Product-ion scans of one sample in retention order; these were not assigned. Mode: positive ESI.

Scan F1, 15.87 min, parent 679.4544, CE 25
above 50% of base peak: 119.0852. 20-50%: 133.0641 679.4506. 5-20%: 121.0370 189.8716 316.9953 350.3663 402.2231 446.4709. below 5%: 146.9734.

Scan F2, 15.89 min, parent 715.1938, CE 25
above 50% of base peak: 121.0282 697.1835. 5-20%: 101.8507 115.0339 133.0037 184.2122 200.1697 222.1503 291.1331 366.9578.

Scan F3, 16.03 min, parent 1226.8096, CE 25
above 50% of base peak: 134.1296 158.0700 169.9017 341.3395 440.8922 477.1654 525.0463 556.2113 593.7286 786.8748 1096.4115 1129.8915.

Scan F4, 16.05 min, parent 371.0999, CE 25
above 50% of base peak: 355.0701 371.1024. 20-50%: 258.0869 345.0653.

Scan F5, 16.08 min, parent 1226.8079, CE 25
above 50% of base peak: 110.0091 160.9046 174.1248 186.8862 305.1738 321.8185 359.8485 383.1885 462.3674 565.5394 574.8193 638.3322 936.5505 1213.7284.

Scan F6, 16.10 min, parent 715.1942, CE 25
above 50% of base peak: 121.0280 697.1829. 5-20%: 130.8492 140.8721 170.9728 206.8615 227.0814 237.9148 253.2350 415.3170 494.0013 540.7949 713.1320 713.2079.

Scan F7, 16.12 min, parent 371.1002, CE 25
above 50% of base peak: 355.0706 371.1015. 20-50%: 104.0431 165.9719 233.0659 250.9924 345.0712.

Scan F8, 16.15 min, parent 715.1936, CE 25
above 50% of base peak: 121.0280 697.1813. 5-20%: 120.9596 189.0131 238.7561 240.0930 260.9691 330.0501 343.9636 444.7130 524.4522 576.3670.

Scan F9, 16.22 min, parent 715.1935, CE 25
above 50% of base peak: 121.0278 697.1804. 5-20%: 117.9490 138.1737 152.8494 161.1741 164.8348 193.1291 251.0110 255.2854 259.2249 312.3251 392.4586.

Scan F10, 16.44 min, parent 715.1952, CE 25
above 50% of base peak: 121.0280 697.1841. 5-20%: 123.1541 139.8871 167.8198 179.1792 210.8640 263.0386 362.0899 420.2418 482.0980 557.0838.

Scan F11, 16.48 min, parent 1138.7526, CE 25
above 50% of base peak: 563.2263 729.2846 731.4125 1018.9394 1129.9302. 20-50%: 106.0822 139.8774 189.0844 260.1929 309.1218 310.8319 362.2858 364.7470 413.9846 423.0940 466.1490 514.2861 544.9120 554.5455 563.6278 575.2695 715.9874 745.1637 787.1260.

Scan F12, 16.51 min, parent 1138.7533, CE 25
above 50% of base peak: 563.2248 619.2818 675.3553 729.2836 731.4092. 20-50%: 103.0920 115.9157 164.9438 264.8206 307.6693 420.2933 619.7801 707.2975 722.7499 732.4271 769.9542 776.4676 828.7462 852.4930 908.0703 952.7521 984.3936 1034.1887 1129.8698.

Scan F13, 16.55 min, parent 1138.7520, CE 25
above 50% of base peak: 675.3455 731.4167 843.5413 1129.8555. 20-50%: 118.8727 130.0404 147.0577 184.0072 223.7744 252.8508 422.6705 435.2792 619.2834 681.1708 787.4639.

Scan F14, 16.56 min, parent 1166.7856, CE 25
above 50% of base peak: 151.0146 226.9149 254.8979 812.3583 905.1829 1106.6707 1129.9442 1166.7920.

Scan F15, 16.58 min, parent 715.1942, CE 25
above 50% of base peak: 121.0279 697.1827. 5-20%: 114.1266 118.8879 289.0164 336.3893 363.9573 381.7537 518.8929 524.6479 591.5703.

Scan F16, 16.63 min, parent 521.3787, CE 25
above 50% of base peak: 521.3798. 5-20%: 111.1399 114.8918 222.8375 315.6997 355.2843 418.1514 452.2295 474.3775.

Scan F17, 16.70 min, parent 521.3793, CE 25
above 50% of base peak: 521.3801. 5-20%: 349.8493 355.2805. below 5%: 101.8768 119.1059 143.8296 156.9047 195.8239 208.1043 219.8510 327.2508 373.2606 383.7746.

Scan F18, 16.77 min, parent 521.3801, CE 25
above 50% of base peak: 521.3808. 5-20%: 102.9431 120.0980 341.2880 355.2812 370.1013 415.9322.

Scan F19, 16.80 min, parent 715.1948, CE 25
above 50% of base peak: 121.0281 697.1845. 20-50%: 599.4960. 5-20%: 115.8796 214.8441 250.2072 359.3036 395.4684 668.7217.

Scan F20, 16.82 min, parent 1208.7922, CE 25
above 50% of base peak: 185.0156 202.9283 271.2243 284.2027 334.9806 429.8847 698.2073 921.1429 1071.4624.

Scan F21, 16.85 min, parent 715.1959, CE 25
above 50% of base peak: 121.0281 697.1841. 20-50%: 599.5073. 5-20%: 101.9478 211.8869 216.9559 223.2512 276.7590 282.9977 677.5674.

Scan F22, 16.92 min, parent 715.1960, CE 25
above 50% of base peak: 121.0280 697.1807. 20-50%: 599.4930. 5-20%: 134.9936 137.9151 153.8752 167.9632 188.0616 288.7213 346.8130 382.7384 424.4064 514.0530 534.7606.

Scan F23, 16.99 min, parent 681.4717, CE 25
above 50% of base peak: 119.0850. 5-20%: 265.0380 390.8433 449.2952 476.2108 500.1636 509.7843 672.6405 681.4773. below 5%: 145.0681.

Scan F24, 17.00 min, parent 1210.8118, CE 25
above 50% of base peak: 259.1693 1129.9182. 20-50%: 132.9387 211.7630 220.7991 245.9410 269.9491 269.9669 371.3973 460.4560 461.0634 655.9196 672.4490 771.2637 1106.7360.

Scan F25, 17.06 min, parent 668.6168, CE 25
above 50% of base peak: 668.6168. 20-50%: 283.2628 311.2943. 5-20%: 183.1980 198.8822 217.0026 289.9032 329.0658 354.1308 395.8171 404.7365 620.3622 620.5282 643.6760.

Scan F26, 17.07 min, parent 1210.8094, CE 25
above 50% of base peak: 259.1678. 20-50%: 105.9215 164.9992 183.7908 263.2235 297.0544 302.0415 303.9927 326.0159 429.7625 508.3650 662.8273 715.4978 918.5518 1106.6655 1129.8990.

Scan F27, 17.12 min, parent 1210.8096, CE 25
above 50% of base peak: 259.1674. 20-50%: 127.8578 222.1201 293.0409 556.2227 752.0769 1129.8976.

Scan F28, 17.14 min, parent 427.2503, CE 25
above 50% of base peak: 427.2510. 5-20%: 188.0395 229.0653 251.7578 289.0590 335.7707 342.8239 373.8960.

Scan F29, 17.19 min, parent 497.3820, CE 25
above 50% of base peak: 497.3839. 5-20%: 178.0928 203.9586 218.0712 233.0363 326.9585 438.4642 466.0874.

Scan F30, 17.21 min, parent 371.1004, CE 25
above 50% of base peak: 355.0704 371.1003. 20-50%: 123.8780 149.8442 150.9046 169.0759 301.9754 361.6819.

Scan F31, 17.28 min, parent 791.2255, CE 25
above 50% of base peak: 121.0275 791.2271. 20-50%: 125.1045 130.8528 188.1326 214.1306 214.9021 320.9734 527.4482 654.2478 676.5247 716.6109.

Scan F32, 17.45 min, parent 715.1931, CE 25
above 50% of base peak: 121.0283 697.1832. 5-20%: 104.0118 111.1439 160.0574 262.1431 320.8842 366.9485 558.1528.

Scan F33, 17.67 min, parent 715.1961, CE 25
above 50% of base peak: 121.0281 697.1844. 5-20%: 118.9057 126.0322 324.9337 334.8039 381.9677 482.0515 569.6824.

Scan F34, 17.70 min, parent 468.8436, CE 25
above 50% of base peak: 101.0887 108.1426 250.0206 278.1293 301.8119 349.9976.

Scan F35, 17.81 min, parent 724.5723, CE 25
above 50% of base peak: 262.2525 544.5144 722.5004 724.5737. 20-50%: 102.0218 122.9917 142.9424 198.9788 242.0398 350.0883 461.7646 485.6837 557.5638 572.0797 653.3125.

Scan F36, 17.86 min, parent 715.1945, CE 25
above 50% of base peak: 121.0279 697.1838. 5-20%: 136.8715 162.8304 182.0904 244.9023 456.3211 463.6669 561.7822 642.4235 713.2161.

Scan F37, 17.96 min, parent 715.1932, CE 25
above 50% of base peak: 121.0279 697.1812. 20-50%: 189.1121 366.4445 501.2593 597.4611. 5-20%: 141.1721 215.2482 274.7973 319.8170 640.9722.

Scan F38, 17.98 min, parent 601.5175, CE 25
above 50% of base peak: 601.5179. 5-20%: 125.9146 131.0167 161.0107 169.2115 197.9872 206.1521 271.1040 273.1316 277.8884 353.9145 361.9846 395.8077.

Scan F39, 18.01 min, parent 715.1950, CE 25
above 50% of base peak: 121.0282 697.1865. 5-20%: 133.9545 144.1407 153.8859 206.1055 468.5320 508.4965 535.3357 555.9116.

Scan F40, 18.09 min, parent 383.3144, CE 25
above 50% of base peak: 383.3139. 5-20%: 113.0341 152.1571 186.1251 284.8678.

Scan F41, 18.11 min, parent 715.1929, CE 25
above 50% of base peak: 121.0280 697.1871. 20-50%: 363.9365. 5-20%: 101.9935 154.8153 161.1031 183.8211 194.9068 285.3415 315.1107 319.0196 324.6967 343.8454 409.1046 538.4515.

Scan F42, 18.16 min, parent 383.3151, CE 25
above 50% of base peak: 383.3144. 5-20%: 110.0434 137.1396 145.0462 158.0014 173.1939 178.1718 241.8104 253.2618 253.8899 301.8064 308.0004 321.6997.

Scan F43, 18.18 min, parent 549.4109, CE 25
above 50% of base peak: 549.4129. 5-20%: 166.0917 343.7310 431.5226 438.8563.

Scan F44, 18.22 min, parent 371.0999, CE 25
above 50% of base peak: 355.0696 371.1021. 20-50%: 172.7980 225.9929 233.9818 285.0089 314.9737.

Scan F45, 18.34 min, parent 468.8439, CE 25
above 50% of base peak: 159.1531 333.4151 335.7709 426.7944 453.2357. 20-50%: 149.9270 341.0711.

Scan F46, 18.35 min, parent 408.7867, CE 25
above 50% of base peak: 119.2255 123.1290 126.6904 126.9457 298.5289 302.3973.

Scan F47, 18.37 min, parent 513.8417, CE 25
above 50% of base peak: 109.0183 113.0194 334.7505 342.4243 453.2054 507.5496.

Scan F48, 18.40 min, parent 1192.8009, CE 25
above 50% of base peak: 259.1676 1129.8895. 20-50%: 164.8150 167.0333 195.9690 290.9088 856.8762 995.5566.

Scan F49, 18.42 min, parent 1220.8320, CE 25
above 50% of base peak: 259.1682. 20-50%: 1220.8152. 5-20%: 214.1888 252.8023 312.9232 410.0824 471.0534 527.4493 928.8443 1094.6223 1129.9058.

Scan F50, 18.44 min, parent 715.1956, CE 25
above 50% of base peak: 121.0280 697.1829. 5-20%: 180.1331 205.7608 236.7489 302.6998 331.6984 502.6692 587.5324 713.2452.

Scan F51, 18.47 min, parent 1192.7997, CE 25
above 50% of base peak: 148.1441 159.1432 258.1855 259.1697 304.9016 306.7031 464.1633 479.2080 661.3099 721.1163 820.0971 848.3189 913.2706 1106.6603 1129.9100. 20-50%: 280.9720 334.8430 389.2847.

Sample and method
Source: Hevea collina
Instrument: Thermo LTQ XL
Sample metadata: method: positive mode, reversed phase C18; material: latex; chromatography: Reversed phase; CERI L-column3 C18 Metal-Free column (100 x 2mm, 2µm); species: H. collina; sample source: Latex
Data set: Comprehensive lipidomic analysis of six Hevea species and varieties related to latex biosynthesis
